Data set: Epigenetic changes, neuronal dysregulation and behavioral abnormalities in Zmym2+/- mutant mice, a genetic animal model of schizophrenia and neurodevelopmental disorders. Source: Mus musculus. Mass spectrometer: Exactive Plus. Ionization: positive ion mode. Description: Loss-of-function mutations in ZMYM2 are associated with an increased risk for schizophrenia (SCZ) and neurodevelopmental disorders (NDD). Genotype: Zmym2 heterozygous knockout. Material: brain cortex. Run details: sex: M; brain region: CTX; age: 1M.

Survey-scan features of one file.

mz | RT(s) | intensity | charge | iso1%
383.316 | 523 | 9.1e4 | - | -
784.511 | 523 | 7.1e5 | 1 | 40
595.589 | 523 | 1.5e5 | - | -
816.623 | 523 | 1.4e5 | - | -
358.368 | 523 | 1.3e5 | - | -
793.494 | 523 | 1.3e5 | - | -
425.215 | 523 | 1.0e5 | - | -
771.515 | 524 | 6.1e5 | - | -
450.358 | 524 | 3.1e5 | 1 | 44
330.337 | 524 | 2.6e5 | - | -
548.540 | 524 | 2.5e5 | - | -
654.332 | 524 | 2.5e5 | - | -
359.316 | 524 | 2.0e5 | - | -
514.484 | 524 | 1.6e5 | - | -
353.267 | 524 | 1.4e5 | - | -
433.331 | 524 | 1.3e5 | - | -
637.306 | 524 | 1.2e5 | - | -
279.159 | 524 | 1.2e5 | - | -
458.348 | 524 | 1.2e5 | - | -
481.426 | 524 | 1.0e5 | - | -
890.638 | 524 | 3.4e5 | - | -
819.070 | 524 | 3.1e5 | 2 | 79
828.489 | 524 | 2.7e5 | - | -
807.070 | 524 | 2.6e5 | - | -
792.595 | 524 | 2.3e5 | - | -
806.491 | 524 | 2.3e5 | - | -
904.586 | 524 | 2.3e5 | - | -
706.583 | 524 | 2.1e5 | - | -
871.545 | 524 | 2.0e5 | - | -
447.347 | 524 | 2.0e5 | - | -
498.416 | 524 | 1.4e5 | - | -
470.385 | 524 | 1.1e5 | - | -
282.279 | 524 | 1.1e5 | - | -
862.535 | 524 | 6.9e5 | 1 | 59
774.609 | 524 | 2.8e5 | - | -
244.264 | 524 | 2.5e5 | - | -
534.526 | 524 | 2.3e5 | - | -
711.539 | 524 | 2.0e5 | - | -
435.770 | 524 | 1.8e5 | - | -
770.614 | 524 | 1.6e5 | - | -
